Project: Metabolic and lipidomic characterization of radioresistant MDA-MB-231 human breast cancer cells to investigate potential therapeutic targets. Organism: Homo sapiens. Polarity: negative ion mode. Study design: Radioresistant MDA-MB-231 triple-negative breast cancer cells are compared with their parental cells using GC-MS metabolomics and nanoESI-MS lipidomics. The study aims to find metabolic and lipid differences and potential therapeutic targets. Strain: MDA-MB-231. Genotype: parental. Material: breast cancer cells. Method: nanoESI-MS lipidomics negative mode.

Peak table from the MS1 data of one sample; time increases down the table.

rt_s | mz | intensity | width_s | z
25 | 568.9 | 2.5e3 | 1 | -
25 | 586.4 | 6.2e3 | 6 | -
25 | 539.5 | 3.6e3 | 1 | -
25 | 811.0 | 2.7e3 | 4 | -
25 | 791.5 | 2.4e3 | 2 | -
25 | 540.4 | 2.6e3 | 2 | -
25 | 634.4 | 2.6e3 | 3 | -
25 | 817.5 | 2.4e3 | 3 | -
25 | 647.0 | 2.4e3 | 6 | -
25 | 609.8 | 5.4e3 | 10 | -
25 | 806.8 | 3.2e3 | 3 | -
25 | 820.4 | 2.7e3 | 4 | -
26 | 596.2 | 6.5e3 | 7 | -
26 | 632.4 | 3.0e3 | 19 | -
26 | 722.6 | 2.7e3 | 4 | -
26 | 845.5 | 2.3e3 | 4 | -
26 | 559.1 | 6.6e3 | 7 | -
26 | 785.2 | 6.3e3 | 8 | -
26 | 583.7 | 5.8e3 | 10 | -
26 | 580.1 | 3.9e3 | 10 | -
26 | 556.9 | 3.9e3 | 7 | -
26 | 551.4 | 3.1e3 | 2 | -
26 | 722.6 | 2.6e3 | 8 | -
26 | 749.6 | 2.6e3 | 5 | -
26 | 750.5 | 2.5e3 | 5 | -
26 | 609.2 | 6.5e3 | 8 | -
26 | 593.5 | 5.6e3 | 4 | -
26 | 607.8 | 3.8e3 | 2 | -
26 | 810.7 | 2.8e3 | 5 | -
26 | 616.5 | 4.1e3 | 1 | -
26 | 834.4 | 4.0e3 | 6 | -
26 | 633.0 | 3.5e3 | 8 | -
26 | 774.5 | 3.4e3 | 10 | -
26 | 588.3 | 3.2e3 | 1 | -
26 | 557.4 | 2.8e3 | 5 | -
26 | 614.4 | 2.7e3 | 1 | -
26 | 549.1 | 2.7e3 | 15 | -
26 | 762.7 | 2.6e3 | 1 | -
26 | 813.6 | 2.6e3 | 8 | 1
26 | 538.4 | 5.0e3 | 6 | -
26 | 748.6 | 4.2e3 | 5 | -
26 | 642.0 | 2.8e3 | 7 | -
26 | 1014.6 | 2.5e3 | 4 | -
26 | 550.3 | 3.3e3 | 3 | -
26 | 510.0 | 3.2e3 | 6 | -
26 | 1038.6 | 2.7e3 | 8 | -
26 | 580.7 | 2.6e3 | 2 | -
26 | 862.6 | 2.5e3 | 4 | -
26 | 616.0 | 6.5e3 | 15 | 1
26 | 1068.5 | 3.0e3 | 7 | -
26 | 883.6 | 3.0e3 | 4 | 1
26 | 716.6 | 2.6e3 | 4 | -
26 | 887.6 | 6.6e3 | 3 | -
26 | 608.9 | 6.2e3 | 4 | -
26 | 835.6 | 5.4e3 | 1 | -
26 | 534.3 | 3.1e3 | 1 | -
26 | 631.8 | 3.1e3 | 4 | -
27 | 784.9 | 3.6e3 | 2 | -
27 | 549.9 | 3.5e3 | 2 | -
27 | 889.6 | 3.5e3 | 5 | -
27 | 719.7 | 3.4e3 | 3 | -
27 | 618.1 | 3.4e3 | 8 | -
27 | 510.3 | 3.3e3 | 9 | -
27 | 783.7 | 3.1e3 | 3 | -
27 | 1060.2 | 2.6e3 | 13 | -
27 | 632.7 | 2.6e3 | 1 | -
27 | 599.1 | 2.3e3 | 8 | -
27 | 558.6 | 5.5e3 | 7 | -
27 | 582.3 | 4.8e3 | 5 | -
27 | 588.1 | 4.3e3 | 9 | -
27 | 1068.6 | 2.7e3 | 8 | -
27 | 580.2 | 4.2e3 | 10 | -
27 | 833.7 | 3.1e3 | 13 | -
27 | 775.6 | 2.7e3 | 4 | -
27 | 533.7 | 2.6e3 | 6 | -
27 | 1062.2 | 2.6e3 | 3 | 1
27 | 863.6 | 6.2e3 | 3 | -
27 | 718.6 | 4.1e3 | 6 | -
27 | 758.8 | 3.6e3 | 7 | -
27 | 1039.6 | 2.6e3 | 5 | -
27 | 595.6 | 4.7e3 | 2 | -
27 | 607.8 | 4.2e3 | 1 | -
27 | 819.4 | 3.4e3 | 14 | -
27 | 1068.0 | 3.0e3 | 3 | 1
27 | 569.2 | 2.9e3 | 4 | -
27 | 831.2 | 2.6e3 | 3 | -
27 | 625.1 | 2.5e3 | 4 | -
27 | 596.9 | 2.4e3 | 2 | -
27 | 550.8 | 2.4e3 | 2 | -
27 | 587.9 | 4.6e3 | 9 | -
27 | 580.5 | 3.7e3 | 4 | -
27 | 589.3 | 3.4e3 | 7 | -
27 | 613.8 | 2.7e3 | 1 | -
27 | 1089.5 | 2.3e3 | 9 | -
27 | 835.5 | 5.4e3 | 4 | -
27 | 596.5 | 4.9e3 | 2 | -
27 | 833.4 | 3.0e3 | 2 | -
27 | 862.5 | 2.8e3 | 2 | -
27 | 811.6 | 2.5e3 | 7 | -
27 | 1069.4 | 2.5e3 | 8 | -
